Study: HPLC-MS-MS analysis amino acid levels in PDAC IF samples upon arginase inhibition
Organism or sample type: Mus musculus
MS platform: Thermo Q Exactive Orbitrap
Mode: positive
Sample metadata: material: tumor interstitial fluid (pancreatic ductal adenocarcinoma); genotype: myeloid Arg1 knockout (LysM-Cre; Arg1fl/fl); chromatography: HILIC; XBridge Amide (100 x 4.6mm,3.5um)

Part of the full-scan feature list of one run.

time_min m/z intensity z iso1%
5.44 84.0573 1.1e5 - -
5.44 274.1913 9.7e4 - -
5.44 462.2971 4.5e4 - -
5.46 467.2482 6.8e5 1 17
5.46 497.2350 6.1e5 1 17
5.46 305.1565 5.0e5 - -
5.46 212.1490 4.9e5 - -
5.46 283.1747 3.3e5 - -
5.46 349.1825 2.9e5 - -
5.46 423.2738 2.4e5 2 39
5.46 401.2610 2.2e5 2 38
5.46 386.3259 2.2e5 - -
5.46 241.1908 2.1e5 - -
5.46 467.3001 1.8e5 - -
5.46 393.2088 1.7e5 - -
5.46 288.2529 1.3e5 - -
5.46 192.1666 1.3e5 - -
5.46 437.2346 1.2e5 - -
5.46 379.2479 1.2e5 - -
5.46 182.0924 9.4e4 - -
5.46 244.1654 9.1e4 - -
5.46 86.0599 9.1e4 - -
5.46 141.1021 8.6e4 - -
5.46 332.2434 7.7e4 - -
5.46 327.2005 7.3e4 - -
5.46 481.2604 6.9e4 - -
5.46 436.2816 4.4e4 - -
5.48 114.0661 8.5e5 - -
5.48 261.1306 7.6e5 1 12
5.48 96.9217 3.3e5 - -
5.48 489.3135 1.9e5 2 47
5.48 114.8926 1.4e5 - -
5.48 445.2891 1.3e5 2 80
5.48 69.0448 1.2e5 - -
5.48 185.1647 1.1e5 - -
5.48 127.0726 6.8e4 - -
5.48 99.0552 6.8e4 - -
5.48 297.2017 6.7e4 - -
5.48 112.0617 6.5e4 - -
5.48 122.0712 5.1e4 - -
5.48 82.0417 4.3e4 - -
5.48 186.2215 4.3e4 - -
5.48 246.0968 3.6e4 - -
5.50 309.2277 8.9e4 - -
5.50 209.1645 7.6e4 - -
5.50 133.0858 5.8e4 - -
5.50 155.1542 5.2e4 - -
5.50 139.9145 3.9e4 - -
5.50 225.1889 3.3e4 - -
5.50 110.0600 3.2e4 - -
5.53 394.2944 5.9e5 1 26
5.53 164.0816 4.3e5 - -
5.53 253.1325 3.0e5 - -
5.53 123.0705 2.5e5 - -
5.53 125.0593 2.4e5 - -
5.53 440.3085 2.1e5 - -
5.53 212.9383 1.8e5 - -
5.53 123.0456 1.5e5 - -
5.53 80.0494 1.4e5 - -
5.53 234.1483 6.4e4 - -
5.53 245.1145 5.4e4 - -
5.55 329.3156 9.5e5 1 20
5.55 123.0509 9.1e5 - -
5.55 84.0636 7.1e5 - -
5.55 123.0611 3.9e5 - -
5.55 434.3114 3.4e5 - -
5.55 67.0417 2.6e5 - -
5.55 414.2145 2.3e5 - -
5.55 473.2638 2.1e5 - -
5.55 206.1385 2.0e5 - -
5.55 119.0602 1.8e5 - -
5.55 123.0394 1.8e5 - -
5.55 196.9643 1.4e5 - -
5.55 122.4217 1.3e5 - -
5.55 123.0623 1.2e5 - -
5.55 410.2657 1.0e5 - -
5.55 79.0411 9.4e4 - -
5.55 228.1723 7.6e4 - -
5.55 347.3341 6.6e4 - -
5.55 71.3058 3.9e4 - -
5.55 83.0689 3.7e4 - -
5.55 89.0708 3.7e4 - -
5.58 173.0782 8.9e5 1 6
5.58 272.1851 1.5e5 - -
5.58 123.0091 8.0e4 - -
5.58 143.1176 7.6e4 - -
5.58 123.0720 6.3e4 - -
5.60 151.0963 7.0e5 1 7
5.60 208.1540 3.3e5 - -
5.60 168.1228 2.9e5 - -
5.60 408.2503 5.1e4 - -
5.60 324.2637 4.9e4 - -
5.60 105.0658 4.2e4 - -
5.60 226.9867 3.8e4 - -
5.60 465.2605 3.3e4 - -
5.63 441.3311 1.2e5 - -
5.63 392.2782 1.2e5 - -
5.63 240.2317 9.0e4 - -
5.63 111.0552 7.8e4 - -
5.63 490.3291 6.4e4 - -
5.63 365.2765 4.8e4 - -
5.63 161.0183 4.6e4 - -
5.63 100.0392 3.5e4 - -
5.65 343.2948 9.7e5 1 18
5.65 466.3285 7.9e5 1 29
5.65 401.3476 5.3e5 1 24
5.65 302.2433 1.8e5 1 21
5.65 176.9922 1.6e5 - -
5.65 192.9662 1.5e5 - -
5.65 381.2506 1.5e5 - -
5.65 282.1463 1.1e5 - -
5.65 266.1726 9.4e4 - -
5.65 211.0127 3.9e4 - -
5.65 98.0712 3.6e4 - -
5.67 244.1904 5.3e5 1 12
5.67 357.2852 2.3e5 - -
5.67 226.1799 1.9e5 - -
5.67 118.0660 9.9e4 - -
5.67 488.3113 3.2e4 - -
5.70 464.3361 5.1e5 1 31
5.70 358.2694 5.7e4 - -
5.70 124.9996 4.0e4 - -
5.72 464.3127 7.6e5 1 26
5.72 298.0963 7.0e5 1 11
5.72 343.2584 6.4e5 1 18
5.72 184.0730 1.6e5 - -
5.72 207.0875 1.3e5 - -
5.72 226.1587 1.2e5 - -
5.72 265.1404 1.1e5 - -
5.72 303.2386 1.1e5 - -
5.72 84.0572 8.4e4 - -
5.74 381.2144 6.8e4 - -
5.77 401.3114 3.1e5 1 22
5.77 221.1695 7.7e4 - -
5.77 452.3129 7.3e4 - -
5.77 245.1861 4.7e4 - -
5.79 462.2972 2.1e5 1 25
5.79 124.0833 1.5e5 - -
5.79 466.3515 5.7e4 - -
5.79 460.2782 4.6e4 - -
5.79 468.3681 4.1e4 - -
5.82 444.3679 2.2e5 1 29
5.82 366.2630 1.7e5 1 29
5.82 476.2541 1.3e5 - -
5.82 356.2788 9.6e4 - -
5.82 271.2741 7.7e4 - -
5.82 462.3201 5.4e4 - -
5.82 382.2348 4.0e4 - -
5.82 304.2226 3.6e4 - -
5.84 353.2315 2.9e5 1 23
5.84 240.0274 3.7e4 - -
5.87 442.3522 5.6e5 1 29
5.87 131.0813 1.1e5 - -
5.87 302.3048 9.9e4 - -
5.87 416.2671 4.3e4 - -
5.87 418.2643 3.4e4 - -
5.89 302.2143 3.0e5 1 21
5.89 124.0833 2.3e5 - -
5.89 460.2933 1.4e5 2 45
5.89 84.0573 1.2e5 - -
5.89 495.9627 6.0e4 - -
5.89 124.3341 5.7e4 - -
5.89 491.2354 5.4e4 - -
5.89 348.2737 5.4e4 - -
5.89 448.7440 5.2e4 - -
5.89 174.1316 3.2e4 - -
5.91 342.2633 8.1e5 1 17
5.91 440.3363 7.0e5 1 22
5.91 339.2407 8.8e4 - -
5.91 492.7708 8.4e4 2 51
5.91 438.2807 8.4e4 - -
5.91 470.7562 6.7e4 - -
5.91 436.2815 4.5e4 - -
5.91 104.1069 4.3e4 - -
5.91 144.1745 4.2e4 - -
5.91 83.0643 3.6e4 - -
5.93 388.2686 2.3e5 - -
5.93 438.3202 2.1e5 1 19
5.93 478.3303 1.1e5 1 47
5.93 439.1932 8.5e4 - -
5.93 240.2318 6.9e4 - -
5.93 330.2631 4.9e4 - -
5.93 323.2665 4.8e4 - -
5.93 261.0734 4.3e4 - -
5.93 338.2794 3.7e4 - -
5.93 326.2168 3.2e4 - -
5.96 480.3082 8.1e5 1 23
5.96 416.3364 6.3e5 1 27
5.96 250.0932 6.3e5 1 11
5.96 300.2893 1.4e5 - -
5.96 335.2211 1.4e5 1 24
5.96 286.2121 6.1e4 - -
5.96 245.0993 6.0e4 - -
5.96 315.2636 5.2e4 - -
5.96 272.1964 4.1e4 - -
5.96 274.2737 3.7e4 - -
5.98 478.2923 9.3e5 1 22
5.98 300.1987 8.0e5 1 17
5.98 340.2477 3.4e5 1 22
5.98 83.0618 2.2e5 - -
